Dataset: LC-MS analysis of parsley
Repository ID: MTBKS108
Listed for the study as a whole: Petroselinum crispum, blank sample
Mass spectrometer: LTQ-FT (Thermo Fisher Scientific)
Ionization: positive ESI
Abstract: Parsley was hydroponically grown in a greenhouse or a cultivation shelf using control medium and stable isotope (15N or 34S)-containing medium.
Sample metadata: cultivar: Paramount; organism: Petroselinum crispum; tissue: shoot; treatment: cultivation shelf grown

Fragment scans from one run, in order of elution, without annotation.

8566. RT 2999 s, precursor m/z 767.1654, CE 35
301.1289 100
549.2162 53
302.1039 46
550.2045 43
682.1600 19
681.1917 13
258.1219 12
520.1449 6
463.1253 5
286.0717 5

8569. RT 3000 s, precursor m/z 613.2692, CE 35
571.9942 100
589.6454 57
595.3586 6
594.2613 5

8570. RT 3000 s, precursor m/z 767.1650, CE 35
301.1225 100
549.1746 57
302.1412 38
550.1755 36
682.2289 17
681.1932 16
258.1123 10
286.1741 6
463.1652 5
520.1808 5

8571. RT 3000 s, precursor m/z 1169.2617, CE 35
1128.5531 100
1148.5961 78
802.0029 46
1006.8259 30
651.2019 26
1138.7701 24
564.4478 22
1102.6473 21
475.1503 20
874.2385 20

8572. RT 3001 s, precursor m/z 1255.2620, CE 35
613.1306 100
915.9165 72
1179.3635 50
1167.9778 28
1169.3009 17
1235.9111 12
926.5485 11
1222.2991 8
1255.2520 6

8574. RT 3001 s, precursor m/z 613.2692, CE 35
572.1252 100
589.6611 46
595.2865 8
594.3341 4

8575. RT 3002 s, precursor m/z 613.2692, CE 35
572.9717 100
590.7573 26
589.9865 11
595.3149 10
596.3535 9
289.2452 6
568.1392 4
467.2806 4
569.3580 3
550.4412 2

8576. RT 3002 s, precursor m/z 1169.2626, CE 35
1089.5012 100
651.0460 96
795.2960 55
744.5917 50
1132.5740 50
1150.3767 47
706.2745 36
1036.4763 34
1141.8926 32
1147.0818 31

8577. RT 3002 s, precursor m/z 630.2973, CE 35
483.0814 100
465.1801 43
418.9434 40
595.0605 23
447.2027 21
482.3989 13
612.5524 12
288.9752 11
464.5659 10
307.2231 8

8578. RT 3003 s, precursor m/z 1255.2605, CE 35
1236.5466 100
1160.9900 93
1079.7805 75
833.3326 69
1093.3018 69
957.3182 59
940.4557 53
620.2126 49
1123.2368 46
1218.7866 43

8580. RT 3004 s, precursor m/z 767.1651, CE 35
301.1188 100
549.1310 59
681.1665 22
258.0681 9
723.1451 4
505.1990 4
463.1845 4
519.2439 4
286.1125 4
749.1992 4

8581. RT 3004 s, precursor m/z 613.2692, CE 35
572.9991 100
590.7969 20
595.2702 11
590.1939 7
596.3839 6
307.2608 3
437.2747 3
289.1564 3
333.4117 3
567.9924 2

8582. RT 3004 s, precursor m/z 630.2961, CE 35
482.9120 100
464.9968 38
419.1805 27
594.9681 17
612.6540 16
447.2567 10
307.1278 9
288.9354 7
429.0944 7
363.1144 4

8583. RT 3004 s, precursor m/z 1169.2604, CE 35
863.6787 100
874.2372 92
1151.5887 90
651.3129 88
1140.9873 85
993.6427 85
974.4761 82
591.1824 72
507.3321 56
387.1472 52

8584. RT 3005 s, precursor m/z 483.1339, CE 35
465.1370 100
447.2084 30
464.4275 14
438.3694 11
428.9652 9
288.8808 8
307.0220 7
446.4838 7
439.3509 6
163.0312 5

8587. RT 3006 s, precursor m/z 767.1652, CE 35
301.1422 100
549.1873 60
681.1495 21
258.1577 8
463.2069 5
286.1674 5
749.3015 4
519.2397 4
505.1943 4
723.2418 4

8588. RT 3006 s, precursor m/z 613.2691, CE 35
573.1395 100
590.7238 23
595.2231 19
596.2339 17
572.1550 14
589.9761 13
568.1714 5
467.3511 5
569.2228 5
437.4271 5

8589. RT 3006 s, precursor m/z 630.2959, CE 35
482.9191 100
464.9817 45
419.1646 31
595.0023 19
447.1794 19
612.6680 13
306.9946 9
429.1832 6
289.1744 6
418.5158 6

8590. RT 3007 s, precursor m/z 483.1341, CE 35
464.9117 100
447.1037 43
363.1212 12
306.9100 9
162.8632 8
289.0192 7
338.9276 7
429.0843 6
438.3106 5
303.1602 4

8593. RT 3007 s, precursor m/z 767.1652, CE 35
301.1306 100
549.1723 53
681.2148 22
258.1199 9
463.1316 6
519.1986 6
749.0561 5
286.2188 5
505.2731 4
229.0973 3

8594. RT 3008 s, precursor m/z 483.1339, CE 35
465.0867 100
447.1637 41
464.4106 17
429.0489 13
307.0317 11
446.5141 10
289.0049 10
363.1569 10
162.9673 9
339.0129 6

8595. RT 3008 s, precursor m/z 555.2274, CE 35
253.1367 100
435.2300 74
537.6246 50
487.4099 46
168.0455 35
225.1842 29
510.8707 29
525.4570 27
511.5292 26
333.0462 25

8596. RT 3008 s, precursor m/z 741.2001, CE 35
271.0816 100
433.0627 39
579.2621 13
291.0661 7
722.2715 6
723.4002 6
609.1387 4
415.1949 3
608.2919 2
273.2932 2

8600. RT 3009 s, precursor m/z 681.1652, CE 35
301.1262 100
549.1569 50
286.1187 9
595.2423 7
463.2006 6
505.1915 4
648.3928 3
258.1055 2
433.2500 2
662.2695 2

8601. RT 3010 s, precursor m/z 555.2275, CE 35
253.2163 100
536.2538 22
419.0547 20
539.6714 19
537.3674 17
511.4251 16
483.3228 16
487.1071 14
335.1689 14
434.2897 13

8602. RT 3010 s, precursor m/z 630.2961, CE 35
482.8981 100
465.0552 33
419.0896 27
595.0927 18
612.4777 13
447.0548 13
613.3616 10
307.1094 8
288.9112 6
483.9696 5

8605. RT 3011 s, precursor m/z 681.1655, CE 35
301.1067 100
549.1663 50
286.0701 10
595.0960 6
463.2326 5
505.2231 4
258.1550 3
648.3560 2
433.2529 2

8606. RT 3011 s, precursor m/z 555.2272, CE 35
253.1477 100
511.3923 42
536.7800 29
435.2570 27
483.4631 16
196.0923 15
271.2637 15
537.4704 10
527.3796 9
430.5109 8

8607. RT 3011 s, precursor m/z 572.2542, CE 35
424.8362 100
407.1365 93
230.9725 89
389.0323 86
248.9326 59
360.9238 52
342.9727 46
406.4993 38
302.8333 34
370.8816 15

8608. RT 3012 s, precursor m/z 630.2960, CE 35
482.9467 100
465.0328 36
419.0209 29
594.9714 18
447.1105 15
612.6899 15
484.1558 11
306.9023 9
613.4802 7
288.9652 6

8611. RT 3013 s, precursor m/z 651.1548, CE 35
271.0800 100
519.1468 57
272.0901 14
520.2246 13
475.2003 6
565.1297 5
433.0527 5

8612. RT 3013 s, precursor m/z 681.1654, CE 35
301.1197 100
549.2027 53
286.1469 8
595.2049 6
463.1537 4
258.1422 4
505.1466 3
662.4536 3
433.3032 2

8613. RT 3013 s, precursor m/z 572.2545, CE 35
407.0562 100
424.7853 95
230.9932 76
389.0724 71
248.9925 46
360.9726 44
343.1144 28
406.3918 27
303.0730 26
320.7684 12

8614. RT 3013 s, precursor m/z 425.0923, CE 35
407.1060 100
406.2506 40
388.9700 30
381.2930 15
302.8011 12
415.7129 11
248.9469 10
343.0370 9
299.1329 8
409.1205 8

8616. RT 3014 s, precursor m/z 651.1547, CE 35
271.0908 100
519.1469 55
565.1877 5
433.1308 5
475.2025 4
403.2093 2

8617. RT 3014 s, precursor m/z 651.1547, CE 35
271.0825 100
519.1375 60
272.0411 16
520.2518 14
565.1478 6
475.1704 4
433.0776 4

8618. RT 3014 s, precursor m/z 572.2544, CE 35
407.0803 100
388.9895 94
424.9716 88
231.0142 84
361.0125 56
249.0092 50
302.9014 35
343.1223 35
406.3835 21
424.2324 13

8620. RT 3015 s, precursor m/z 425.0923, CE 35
407.1261 100
406.3694 47
389.2586 19
302.9880 13
416.2012 11
230.7584 11
248.9824 10
378.8594 6
285.0098 6
263.1775 6

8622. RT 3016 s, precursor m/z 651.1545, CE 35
271.0873 100
519.1144 63
565.1236 7
475.2368 6
433.1898 5
403.2051 2

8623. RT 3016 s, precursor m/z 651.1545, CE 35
271.0671 100
519.1375 61
272.1524 14
520.1674 13
565.1703 8
475.1506 5
433.0910 4
566.1026 2

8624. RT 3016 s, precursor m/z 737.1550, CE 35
271.0361 100
605.1478 96
519.1620 52
561.2838 8
651.2471 7
403.2625 4
489.2927 4
433.1724 3
719.3718 2
718.4343 2

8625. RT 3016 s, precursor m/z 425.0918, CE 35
407.1299 100
389.0085 32
406.2655 24
231.0040 16
248.7984 14
303.0016 9
242.9146 4
388.3942 4
320.8165 4
126.9701 4

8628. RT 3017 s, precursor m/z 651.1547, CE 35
271.0742 100
519.1576 59
565.1691 6
433.2200 6
475.1510 4
501.1840 2

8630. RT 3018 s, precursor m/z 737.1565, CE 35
271.0979 100
605.2647 78
519.2447 58
651.1871 8
489.2034 5
561.2314 5
433.1464 4
719.2619 3
475.2135 2
313.2174 2

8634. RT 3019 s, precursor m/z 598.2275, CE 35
270.1590 100
452.4034 25
434.3098 19
554.4555 8
252.2056 4
416.2594 4
580.3253 2

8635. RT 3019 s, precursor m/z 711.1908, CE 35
271.1023 100
433.0907 47
549.2086 14
692.3659 9
693.3851 6
261.2120 5
674.5062 4
531.2380 3
534.3892 3
679.4803 3

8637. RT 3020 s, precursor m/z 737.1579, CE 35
271.0826 100
519.1890 77
605.2079 61
651.2422 9
433.0400 6
489.2402 6
561.1403 5
475.2419 3
718.3622 2
403.1367 2

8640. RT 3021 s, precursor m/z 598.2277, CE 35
270.0962 100
452.2614 28
434.2253 19
554.4614 9
536.3220 3
252.2275 3

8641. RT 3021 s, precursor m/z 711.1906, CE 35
271.1399 100
433.1540 63
549.2694 12
693.2231 9
692.2940 8
261.0630 5
313.1610 4
656.3331 3
403.2045 3
279.1301 3

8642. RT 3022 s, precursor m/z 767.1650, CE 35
301.0738 100
302.1063 45
549.1558 43
550.1960 30
258.0734 17
636.2274 15
635.1860 15
682.1231 9
681.1484 9
286.1030 7

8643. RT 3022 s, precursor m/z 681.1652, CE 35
301.0961 100
549.1541 46
302.1486 21
550.1989 18
286.0833 10
595.1215 6
463.1312 5
258.0741 3
505.1937 3
596.1410 2

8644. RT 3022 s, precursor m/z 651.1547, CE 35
271.0963 100
520.1504 100
272.0530 95
519.1493 24
521.2114 19
273.1199 11
566.1877 9
434.1434 7
476.2671 5
634.2173 4

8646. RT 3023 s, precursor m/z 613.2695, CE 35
572.0217 100
595.3466 86
589.6214 54
594.2732 44
569.4070 31
567.1699 23
585.4874 19
437.2136 19
597.8135 18
527.2308 18

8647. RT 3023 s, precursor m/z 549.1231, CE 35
301.1297 100
463.1292 29
505.1518 5
531.0864 4

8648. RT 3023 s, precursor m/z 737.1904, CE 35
271.0820 100
519.1742 94
605.2190 23
433.1677 8
651.1668 7
489.2674 5
475.1601 3

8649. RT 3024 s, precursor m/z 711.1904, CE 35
271.1596 100
433.0978 57
692.3552 13
693.4151 11
549.2642 7
403.2822 4
261.0451 3
548.5100 3
578.9898 3
531.1321 2

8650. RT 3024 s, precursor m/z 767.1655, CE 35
301.1111 100
549.1138 43
302.1434 31
635.1806 25
550.1081 20
636.2223 17
258.0710 12
681.1581 8
519.2800 6
286.1615 6

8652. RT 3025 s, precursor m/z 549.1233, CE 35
301.1152 100
463.1144 25
505.1467 5
531.1599 3

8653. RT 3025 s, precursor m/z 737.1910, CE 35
519.1508 100
271.0908 92
605.1483 14
433.1271 8
651.2779 5
475.1630 4
489.2846 4
501.2485 2

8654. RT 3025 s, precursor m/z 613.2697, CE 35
595.2929 100
572.0395 80
594.5282 74
589.6923 27
437.3994 20
526.7172 16
449.1731 14
478.4495 14
577.2833 13
436.0768 12

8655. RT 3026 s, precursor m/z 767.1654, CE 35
301.0843 100
549.1791 42
635.2118 35
302.1099 23
636.2649 16
258.0915 15
550.2294 15
681.1514 10
286.1419 6
519.1601 5

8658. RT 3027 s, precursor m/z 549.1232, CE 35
301.1089 100
463.1104 26
505.1135 4
531.2289 3

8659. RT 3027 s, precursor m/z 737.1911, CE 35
519.1878 100
271.1079 85
605.2684 9
433.1616 7
475.2375 4
651.1094 4
489.3063 3

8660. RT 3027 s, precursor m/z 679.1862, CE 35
647.3554 100
661.6503 52
661.0294 36
660.3286 29
271.1735 27
629.3687 24
646.1906 19
516.5518 18
517.6313 16
521.9903 16

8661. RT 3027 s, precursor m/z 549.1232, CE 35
301.1244 100
302.1152 48
463.1232 22
464.1174 19
505.2051 5
531.1598 3
506.1562 3
532.2232 2

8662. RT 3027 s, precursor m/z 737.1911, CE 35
519.1784 100
271.1066 87
520.2291 31
272.0935 17
433.2155 7
651.1401 6
489.1868 4
605.1319 4
475.1689 4
606.2413 3

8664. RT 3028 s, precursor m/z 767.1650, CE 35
301.1746 100
635.1297 52
549.1329 36
258.0759 9
681.1479 8
519.2396 5
286.1997 4
749.3283 3
229.1365 3
463.0138 3

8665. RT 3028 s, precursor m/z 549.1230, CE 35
301.1296 100
302.1317 30
463.1126 24
464.1172 11
505.1255 6
531.1120 2

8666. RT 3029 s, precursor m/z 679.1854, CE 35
647.3122 100
660.2665 61
661.4893 61
516.4567 54
522.3661 49
628.2902 28
401.3547 26
629.5137 24
619.2297 24
490.4216 21

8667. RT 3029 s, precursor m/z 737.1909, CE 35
519.1769 100
271.1053 89
520.1870 37
272.1950 18
433.1191 6
651.1769 6
489.2915 6
475.1125 3
605.1976 3
434.1356 3

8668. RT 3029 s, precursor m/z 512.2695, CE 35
494.7493 100
339.0977 95
320.7710 82
162.8614 13
480.1398 11
452.0992 6
476.5302 5
314.8804 4
468.5312 4
429.7911 4

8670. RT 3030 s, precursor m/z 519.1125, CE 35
271.0974 100
433.1771 2

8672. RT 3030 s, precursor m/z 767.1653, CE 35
301.0817 100
635.2480 64
549.1558 32
681.1675 10
258.1365 9
286.1801 5
519.1017 3
591.1734 3
463.2792 3
229.1053 2

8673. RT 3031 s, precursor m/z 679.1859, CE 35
647.1946 100
661.3488 76
656.1185 42
522.0545 35
271.2556 30
660.3330 28
628.9668 25
643.4955 22
407.3386 20
519.2770 18

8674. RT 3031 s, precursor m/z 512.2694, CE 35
494.2250 100
453.5199 21
468.0008 21
450.1661 19
480.3238 17
339.0771 12
333.2037 11
294.0055 10
349.6866 9
320.1992 9

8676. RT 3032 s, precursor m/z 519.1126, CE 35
271.0826 100
433.0889 3

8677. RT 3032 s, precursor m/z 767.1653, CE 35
301.1133 100
635.1409 71
549.1183 32
681.1797 11
258.1625 9
286.1627 5
229.1495 4
591.2031 3
723.0659 3
519.2466 3

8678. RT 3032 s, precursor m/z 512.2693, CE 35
494.5104 100
338.8324 69
468.1998 42
466.2329 32
453.3713 22
493.5190 19
492.2968 16
437.7111 13
431.1310 12
480.3105 12

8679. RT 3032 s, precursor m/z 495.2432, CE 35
247.1631 100
477.2720 94
333.2996 41
485.7147 40
476.3994 38
332.3218 38
451.2905 34
321.1498 32
459.0523 31
339.0051 30

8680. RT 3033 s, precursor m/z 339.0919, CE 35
321.2752 100
320.2245 83
311.2727 19
303.2955 13
249.9845 12
310.3857 12
324.1277 11
297.1646 11
250.7264 10
219.1529 9

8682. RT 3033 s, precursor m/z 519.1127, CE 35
271.0371 100
433.1626 2

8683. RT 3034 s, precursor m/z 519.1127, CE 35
271.0880 100
272.0731 47
433.1316 3

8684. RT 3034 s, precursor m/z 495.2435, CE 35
247.1629 100
477.2802 67
333.2361 46
476.3137 42
229.1865 22
191.0989 19
486.3037 16
387.4526 14
339.0853 13
485.5579 12

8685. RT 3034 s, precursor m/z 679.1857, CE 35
301.0945 100
549.2261 48
286.1002 9
595.1349 6
463.1893 6
505.1331 5
258.1566 3
648.3690 3
663.2462 3

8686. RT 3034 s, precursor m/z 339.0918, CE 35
321.2613 100
320.2256 98
295.1857 20
324.1339 16
297.2318 16
250.2841 16
311.0432 15
279.1594 15
303.2006 14
293.2028 14

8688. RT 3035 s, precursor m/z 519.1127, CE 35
271.0835 100
272.0475 50
433.1290 3
434.1666 2

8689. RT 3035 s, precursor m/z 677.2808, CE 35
659.2034 100
653.7211 79
645.4267 70
501.2800 64
460.0917 26
648.6573 24
376.2928 23
515.1707 18
316.8946 18
575.4167 17

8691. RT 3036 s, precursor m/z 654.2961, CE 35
521.2112 100
271.0605 88
482.9139 86
272.0844 78
273.1129 55
465.1073 32
520.1733 26
447.0743 25
306.9047 22
522.0545 21

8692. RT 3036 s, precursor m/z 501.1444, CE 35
457.2436 100
483.3496 81
456.3353 75
482.4910 47
468.2280 38
465.2350 37
473.2556 33
339.1331 33
487.2025 25
325.0580 24

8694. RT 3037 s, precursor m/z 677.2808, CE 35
659.4007 100
500.2744 62
663.3307 53
670.0219 53
501.2896 52
627.4424 35
633.4042 31
515.5275 29
601.3895 29
621.4969 28

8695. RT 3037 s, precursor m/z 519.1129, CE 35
271.1358 100
272.0786 40
433.1694 3

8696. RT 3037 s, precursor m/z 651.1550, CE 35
271.0649 100
519.1631 61
520.1516 12
272.1674 12
565.1386 5
475.1866 4
433.0397 3
403.2761 3

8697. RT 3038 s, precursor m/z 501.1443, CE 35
483.4122 100
349.3782 36
339.2666 35
457.4768 33
321.2402 29
415.3493 26
421.3148 24
271.0386 24
396.9999 22
482.3697 20

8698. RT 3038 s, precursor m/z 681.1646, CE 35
301.1107 100
549.1378 52
286.0794 11
595.1336 6
463.2275 6
505.2461 3
258.1099 3
648.2656 2

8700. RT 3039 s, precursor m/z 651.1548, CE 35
271.0926 100
519.1790 61
433.1511 5
565.1301 5
618.2814 4
475.2239 3
465.3211 3

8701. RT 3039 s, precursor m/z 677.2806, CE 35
659.2476 100
501.4114 72
645.5737 45
500.2484 28
471.3817 20
271.2842 16
499.1064 15
575.4214 14
541.2478 14
449.3799 13

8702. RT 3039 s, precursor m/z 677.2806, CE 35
659.6769 100
660.4067 99
502.4073 59
516.2281 59
501.4457 26
490.2535 24
668.9645 23
649.8138 22
495.9938 21
586.6618 20

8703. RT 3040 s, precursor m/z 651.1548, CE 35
271.0685 100
519.1432 57
520.2141 15
272.0827 15
433.1418 5
565.1419 5
475.0781 3

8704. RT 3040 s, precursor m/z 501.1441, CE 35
483.3345 100
482.3027 78
457.3515 66
338.9409 36
455.9808 25
271.0444 23
303.3781 21
455.2037 20
491.5077 17
255.1297 17

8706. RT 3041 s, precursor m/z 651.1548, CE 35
271.1053 100
519.1583 59
565.1823 5
618.2368 5
433.0959 4
475.1764 3
465.3187 3
403.2612 2
